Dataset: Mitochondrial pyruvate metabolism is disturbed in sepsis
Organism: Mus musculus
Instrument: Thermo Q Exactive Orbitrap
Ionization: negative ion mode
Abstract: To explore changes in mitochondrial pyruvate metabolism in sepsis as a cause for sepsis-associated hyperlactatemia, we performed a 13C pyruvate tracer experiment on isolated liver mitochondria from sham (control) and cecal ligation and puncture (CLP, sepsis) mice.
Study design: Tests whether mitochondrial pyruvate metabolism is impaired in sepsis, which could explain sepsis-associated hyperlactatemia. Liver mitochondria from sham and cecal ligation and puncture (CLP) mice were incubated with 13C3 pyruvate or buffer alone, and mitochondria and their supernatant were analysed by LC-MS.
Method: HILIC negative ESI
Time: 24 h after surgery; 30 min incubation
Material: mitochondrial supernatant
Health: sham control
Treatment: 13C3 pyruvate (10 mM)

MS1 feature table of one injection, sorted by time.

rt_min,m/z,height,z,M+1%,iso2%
31.68,424.342,1.8e6,-,-,-
31.68,470.396,4.3e5,-,-,-
31.68,509.359,4.1e5,-,-,-
31.68,413.289,3.5e5,-,-,-
31.69,455.384,7.9e6,1,26,4
31.69,695.311,1.9e6,-,-,-
31.69,238.217,7.4e5,-,-,-
31.70,220.206,4.5e5,-,-,-
31.70,147.030,3.7e5,-,-,-
31.72,311.294,3.3e5,-,-,-
31.73,255.223,7.0e5,-,-,-
31.73,696.314,6.6e5,-,-,-
31.75,765.526,8.0e5,-,-,-
31.75,314.268,4.7e5,-,-,-
31.77,634.578,6.8e5,1,56,-
31.78,315.252,6.3e5,-,-,-
31.78,651.604,4.0e5,1,54,-
31.78,447.343,3.9e5,-,-,-
31.79,130.944,1.0e7,-,-,-
31.79,87.009,2.4e6,-,-,-
31.79,483.416,5.5e5,-,-,-
31.79,301.237,5.0e5,-,-,-
31.80,511.473,1.7e6,-,-,-
31.80,601.523,8.4e5,-,-,-
31.80,354.263,5.4e5,-,-,-
31.80,337.234,3.3e5,-,-,-
31.80,411.358,3.2e5,-,-,-
31.81,355.294,5.0e6,-,-,-
31.81,255.241,6.3e5,-,-,-
31.81,1013.791,3.2e5,-,-,-
31.82,255.239,1.2e6,-,-,-
31.82,701.593,7.0e5,-,-,-
31.82,839.561,4.7e5,-,-,-
31.82,1036.787,3.5e5,1,63,-
31.83,587.508,1.5e6,-,-,-
31.83,113.024,1.2e6,-,-,-
31.83,413.373,5.0e5,-,-,-
31.83,212.080,4.5e5,-,-,-
31.84,255.221,3.4e5,-,-,-
31.85,356.298,1.0e6,-,-,-
31.85,602.526,3.3e5,-,-,-
31.85,702.596,3.2e5,-,-,-
31.86,512.476,5.8e5,-,-,-
31.86,365.235,3.3e5,-,-,-
31.88,764.523,1.5e6,-,-,-
31.89,588.511,6.2e5,-,-,-
31.89,554.417,3.6e5,-,-,-
31.89,464.331,3.0e5,-,-,-
31.89,1012.788,5.0e5,-,-,-
31.89,440.348,4.3e5,-,-,-
31.90,455.421,1.3e6,1,32,-
31.90,398.290,3.3e5,-,-,-
31.91,486.390,1.1e6,1,30,-
31.92,396.310,3.7e5,-,-,-
31.93,130.944,8.9e6,-,-,-
31.93,426.369,4.6e5,-,-,-
31.93,134.895,3.3e5,-,-,-
31.95,425.337,1.4e6,1,26,-
31.95,736.491,3.3e5,-,-,-
31.96,113.024,1.2e6,-,-,-
31.96,328.284,5.3e5,-,-,-
31.98,434.327,3.3e5,-,-,-
31.99,439.317,1.8e6,1,25,-
32.00,552.474,3.1e5,-,-,-
32.01,468.416,5.5e5,-,-,-
32.01,558.401,4.2e5,-,-,-
32.01,509.432,3.9e5,-,-,-
32.02,441.369,1.7e6,1,28,-
32.02,381.347,1.6e6,-,-,-
32.02,481.400,1.5e6,-,-,-
32.02,326.268,1.4e6,-,-,-
32.02,473.359,9.5e5,1,28,-
32.02,838.557,8.6e5,-,-,-
32.02,888.572,5.0e5,-,-,-
32.02,399.096,4.7e5,-,-,-
32.02,147.030,3.3e5,-,-,-
32.02,459.117,3.1e5,-,-,-
32.04,452.337,3.2e5,-,-,-
32.05,382.350,4.1e5,-,-,-
32.07,492.380,3.7e5,-,-,-
32.08,427.353,6.1e5,-,-,-
32.08,482.404,4.5e5,-,-,-
32.10,75.009,1.4e6,-,-,-
32.10,212.081,4.5e5,-,-,-
32.11,337.320,5.6e6,1,23,-
32.11,147.030,3.0e5,-,-,-
32.12,281.247,7.5e6,1,20,-
32.13,539.370,1.1e6,-,-,-
32.13,532.385,5.1e5,1,36,-
32.13,321.253,4.5e5,-,-,-
32.14,523.375,2.3e6,-,-,-
32.15,212.069,6.4e5,-,-,-
32.16,401.337,1.2e6,-,-,-
32.16,528.438,4.7e5,1,33,-
32.16,889.575,3.1e5,-,-,-
32.17,397.342,7.9e5,-,-,-
32.19,402.340,3.1e5,-,-,-
32.20,509.359,3.3e5,-,-,-
32.23,456.416,4.6e5,-,-,-
32.24,524.378,6.8e5,-,-,-
32.25,540.373,3.3e5,-,-,-
32.26,420.358,3.4e5,-,-,-
32.27,453.369,1.2e6,-,-,-
32.27,265.227,3.7e5,-,-,-
32.28,422.337,3.8e5,-,-,-
32.29,393.347,3.2e6,-,-,-
32.29,531.474,6.1e5,-,-,-
32.30,568.506,1.3e6,-,-,-
32.30,454.372,3.7e5,-,-,-
32.32,394.350,8.2e5,-,-,-
32.32,447.442,3.8e5,-,-,-
32.33,569.510,4.8e5,-,-,-
32.33,492.416,3.7e5,-,-,-
32.33,147.030,3.4e5,-,-,-
32.35,417.332,1.0e6,1,25,-
32.35,212.070,6.6e5,-,-,-
32.35,212.070,5.6e5,-,-,-
32.36,345.281,2.3e6,-,-,-
32.37,403.305,3.1e5,-,-,-
32.40,469.437,1.3e6,1,31,-
32.43,536.443,6.7e5,1,34,-
32.44,269.247,1.3e6,-,-,-
32.45,444.388,3.4e5,-,-,-
32.46,75.009,1.2e6,-,-,-
32.46,299.269,1.1e6,-,-,-
32.47,147.030,3.3e5,-,-,-
32.48,457.400,1.1e7,1,29,4
32.49,443.384,1.2e6,-,-,-
32.49,325.321,8.3e5,-,-,-
32.49,473.395,4.9e5,-,-,-
32.50,147.030,3.2e5,-,-,-
32.51,505.374,5.6e6,1,28,-
32.53,455.421,2.4e6,1,25,-
32.53,534.464,1.1e6,-,-,-
32.55,329.198,1.0e6,-,-,-
32.55,488.378,3.9e5,-,-,-
32.56,469.400,1.5e6,1,29,-
32.56,535.467,3.8e5,-,-,-
32.56,522.427,3.1e5,-,-,-
32.58,353.315,4.9e6,1,22,-
32.58,383.326,6.2e5,-,-,-
32.59,147.030,3.9e5,-,-,-
32.59,516.406,3.1e5,-,-,-
32.60,75.009,1.3e6,-,-,-
32.60,98.061,6.6e5,-,-,-
32.62,339.299,1.1e6,-,-,-
32.63,487.374,1.3e6,-,-,-
32.63,323.305,8.9e5,-,-,-
32.66,445.353,1.3e6,-,-,-
32.66,147.030,3.6e5,-,-,-
32.67,432.384,9.7e5,1,33,-
32.67,454.353,4.1e5,-,-,-
32.70,394.331,6.4e5,-,-,-
32.70,507.371,3.5e5,-,-,-
32.71,341.315,8.7e5,1,20,-
32.72,463.327,1.2e6,-,-,-
32.73,391.286,9.4e6,-,-,-
32.73,482.432,3.4e5,-,-,-
32.77,818.579,2.1e6,-,-,-
32.78,537.390,5.3e6,1,30,6
32.78,415.353,4.6e5,1,30,-
32.79,553.385,2.8e6,1,36,-
32.79,335.268,1.3e6,1,23,-
32.80,455.384,8.9e6,1,28,4
32.80,395.363,6.7e6,1,27,4
32.82,513.346,7.2e5,-,-,-
32.82,431.340,4.7e5,1,26,41
32.83,378.336,1.0e6,1,29,-
32.87,438.358,3.1e6,1,29,-
32.87,465.405,5.4e5,1,36,-
32.87,147.030,3.2e5,-,-,-
32.88,457.363,8.4e5,1,31,-
32.88,346.284,4.9e5,-,-,-
32.89,568.506,8.4e5,1,38,-
32.92,865.576,3.3e6,-,-,-
32.92,891.591,6.9e5,-,-,-
32.92,90.733,4.1e5,-,-,-
32.93,469.364,8.0e5,-,-,-
32.94,279.243,1.5e6,1,21,-
32.94,480.453,3.2e5,-,-,-
32.94,501.426,3.1e5,-,-,-
32.96,141.001,3.1e5,-,-,-
32.96,495.416,3.1e5,-,-,-
32.98,212.069,6.6e5,-,-,-
32.98,484.411,4.7e5,-,-,-
33.00,424.389,1.1e6,1,29,-
33.01,210.059,4.1e5,-,-,-
33.02,469.437,2.3e6,1,29,-
33.02,523.411,3.8e5,-,-,-
33.04,527.406,4.4e5,-,-,-
33.07,446.356,3.1e5,-,-,-
33.11,526.459,1.2e6,-,-,-
33.11,147.030,3.3e5,-,-,-
33.12,411.358,4.5e5,1,29,-
33.12,491.358,4.1e5,-,-,-
33.14,284.266,8.3e6,-,-,-
33.14,471.380,4.7e5,1,31,-
33.15,115.921,1.1e7,-,-,-
33.15,492.405,8.6e5,-,-,-
33.15,554.454,3.2e5,-,-,-
